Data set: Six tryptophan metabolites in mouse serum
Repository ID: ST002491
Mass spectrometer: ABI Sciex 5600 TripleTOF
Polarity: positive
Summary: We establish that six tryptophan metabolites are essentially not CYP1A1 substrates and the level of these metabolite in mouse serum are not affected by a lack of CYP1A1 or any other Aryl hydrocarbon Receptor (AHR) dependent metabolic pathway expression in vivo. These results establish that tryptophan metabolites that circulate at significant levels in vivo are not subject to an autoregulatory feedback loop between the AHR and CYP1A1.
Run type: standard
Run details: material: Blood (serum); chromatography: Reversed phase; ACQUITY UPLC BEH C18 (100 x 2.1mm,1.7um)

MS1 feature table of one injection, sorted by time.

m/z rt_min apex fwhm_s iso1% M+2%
370.1402 5.10 3.4e2 10 - -
117.9588 5.10 4.1e1 31 - -
55.0087 5.14 2.1e2 31 - -
115.0750 5.14 1.8e2 8 - -
349.1837 5.18 9.4e2 10 - -
327.2023 5.18 2.1e2 10 - -
361.2356 5.18 8.5e1 31 - -
187.9229 5.18 4.7e1 57 - -
419.3173 5.18 3.6e1 16 - -
143.0790 5.18 2.6e1 23 - -
363.1639 5.22 2.2e2 13 - -
416.3733 5.22 6.3e1 47 - -
183.0752 5.22 5.3e1 28 - -
138.9732 5.22 4.9e1 57 - -
187.0709 5.22 4.2e1 10 - -
101.9638 5.22 2.8e1 49 - -
177.9118 5.22 2.7e1 34 - -
197.0787 5.27 8.3e1 26 - -
56.1548 5.27 5.2e1 28 - -
123.0804 5.27 4.9e1 111 - -
184.9246 5.27 4.8e1 26 - -
69.0443 5.27 3.8e1 54 - -
139.1116 5.27 3.6e1 13 - -
394.2984 5.27 3.5e1 28 - -
221.1537 5.27 3.4e1 10 - -
171.0997 5.31 1.9e2 21 - -
222.0747 5.31 7.2e1 16 - -
215.1243 5.31 6.4e1 16 - -
384.2495 5.35 8.5e1 26 - -
179.1051 5.35 4.4e1 39 - -
174.9552 5.35 2.9e1 21 - -
361.2313 5.40 2.2e2 13 - -
257.1484 5.40 1.4e2 28 - -
245.0791 5.40 1.4e2 18 - -
235.1689 5.40 9.6e1 62 - -
141.0726 5.40 9.4e1 16 - -
193.0834 5.40 9.3e1 39 - -
125.0950 5.40 3.7e1 26 - -
457.2656 5.44 5.9e2 8 - -
371.1017 5.44 1.6e2 31 - -
519.1423 5.44 1.4e2 16 - -
72.0803 5.44 1.2e2 13 - -
223.0949 5.44 1.1e2 57 - -
81.9368 5.44 1.0e2 57 - -
177.0557 5.44 8.9e1 18 - -
314.1475 5.44 8.4e1 8 - -
136.0609 5.44 8.3e1 23 - -
167.0759 5.44 5.4e1 21 - -
61.0073 5.48 9.0e1 23 - -
313.9048 5.48 7.1e1 34 - -
73.9444 5.48 6.5e1 18 - -
161.0099 5.48 5.6e1 34 - -
275.8910 5.53 1.6e2 62 - -
139.9882 5.53 7.8e1 49 - -
241.8858 5.53 6.8e1 21 - -
237.1476 5.53 6.4e1 23 - -
262.8567 5.53 6.2e1 34 - -
165.0893 5.53 5.0e1 44 - -
141.0904 5.57 2.9e1 39 - -
393.2095 5.61 8.7e2 8 - -
118.0857 5.61 5.3e2 671 - -
215.1251 5.61 2.2e2 13 - -
228.0848 5.61 6.1e1 23 - -
115.9382 5.61 5.3e1 47 - -
69.0152 5.61 5.3e1 18 - -
128.1059 5.61 3.8e1 16 - -
226.9515 5.66 1.2e2 16 - -
211.0946 5.66 1.1e2 47 - -
183.0740 5.66 1.0e2 13 - -
341.0935 5.66 1.0e2 28 - -
564.1925 5.66 9.2e1 23 - -
139.1104 5.66 8.0e1 18 - -
177.0906 5.66 7.8e1 57 - -
123.9653 5.66 6.5e1 26 - -
195.1214 5.66 5.9e1 21 - -
127.0390 5.66 5.2e1 62 - -
414.2691 5.70 1.8e2 16 - -
363.0753 5.70 1.7e2 13 - -
100.9558 5.70 1.4e2 10 - -
301.1409 5.70 1.4e2 41 - -
159.1154 5.70 1.0e2 13 - -
135.9264 5.70 7.4e1 10 - -
259.1151 5.70 5.1e1 26 - -
56.9408 5.70 4.8e1 41 - -
193.1236 5.70 4.6e1 23 - -
172.9542 5.70 4.2e1 39 - -
273.0951 5.74 1.7e2 13 - -
116.1059 5.74 3.8e1 16 - -
337.1212 5.79 1.7e2 18 - -
275.8865 5.79 1.4e2 31 - -
84.9592 5.79 1.3e2 308 - -
307.8598 5.79 8.6e1 18 - -
286.9194 5.79 8.3e1 21 - -
348.8859 5.79 8.2e1 31 - -
185.9237 5.79 8.0e1 13 - -
239.1259 5.79 6.6e1 31 - -
123.0544 5.79 6.1e1 44 - -
169.0847 5.79 5.3e1 28 - -
187.0698 5.79 5.2e1 41 - -
206.9488 5.79 4.2e1 41 - -
